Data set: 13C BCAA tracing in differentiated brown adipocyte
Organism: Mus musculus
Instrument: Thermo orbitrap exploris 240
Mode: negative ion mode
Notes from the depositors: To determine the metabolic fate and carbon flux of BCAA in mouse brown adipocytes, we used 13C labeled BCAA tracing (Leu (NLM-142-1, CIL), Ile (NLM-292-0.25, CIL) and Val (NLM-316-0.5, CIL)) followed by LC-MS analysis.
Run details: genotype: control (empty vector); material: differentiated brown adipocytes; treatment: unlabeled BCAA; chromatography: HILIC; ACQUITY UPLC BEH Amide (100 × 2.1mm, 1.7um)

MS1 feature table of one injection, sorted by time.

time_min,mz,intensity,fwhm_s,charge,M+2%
3.70,144.9919,9.1e4,12,-,-
3.70,192.9456,8.2e4,15,-,-
3.71,129.0558,8.9e5,15,1,-
3.71,168.9894,4.8e5,10,-,-
3.71,118.9926,4.7e5,10,-,-
3.71,134.8650,3.9e5,12,-,-
3.71,116.0354,2.5e5,9,-,-
3.71,840.0040,1.8e5,24,-,-
3.71,145.0507,1.3e5,7,-,-
3.71,244.9855,9.5e4,8,-,-
3.71,131.0350,8.5e4,11,-,-
3.73,156.9123,8.5e5,11,-,-
3.73,75.0088,4.6e5,11,-,-
3.73,74.0247,2.5e5,3,-,-
3.73,158.9105,2.4e5,7,-,-
3.73,267.0909,2.2e5,3,-,-
3.73,88.0040,2.1e5,10,-,-
3.73,84.9906,1.5e5,12,-,-
3.73,160.9076,1.1e5,12,-,-
3.73,281.2488,1.0e5,16,-,-
3.73,344.9786,9.9e4,8,-,-
3.73,144.8698,9.2e4,3,-,-
3.73,102.0197,8.5e4,9,-,-
3.73,105.9895,8.1e4,33,-,-
3.74,190.0371,1.2e6,32,1,-
3.74,122.9758,1.2e6,7,-,-
3.74,87.0088,1.1e6,10,1,-
3.74,94.9251,9.3e5,4,-,-
3.74,134.8947,9.2e5,4,-,-
3.74,167.8367,6.6e5,4,-,-
3.74,193.0135,6.2e5,3,-,-
3.74,169.8338,5.6e5,4,-,-
3.74,255.2331,5.4e5,142,1,-
3.74,290.0632,4.6e5,3,-,-
3.74,170.0239,4.5e5,3,-,-
3.74,358.1271,4.0e5,3,-,-
3.74,332.0593,3.9e5,3,1,34
3.74,283.2644,3.3e5,32,1,-
3.74,365.0147,3.0e5,3,-,-
3.74,182.9302,2.9e5,3,-,-
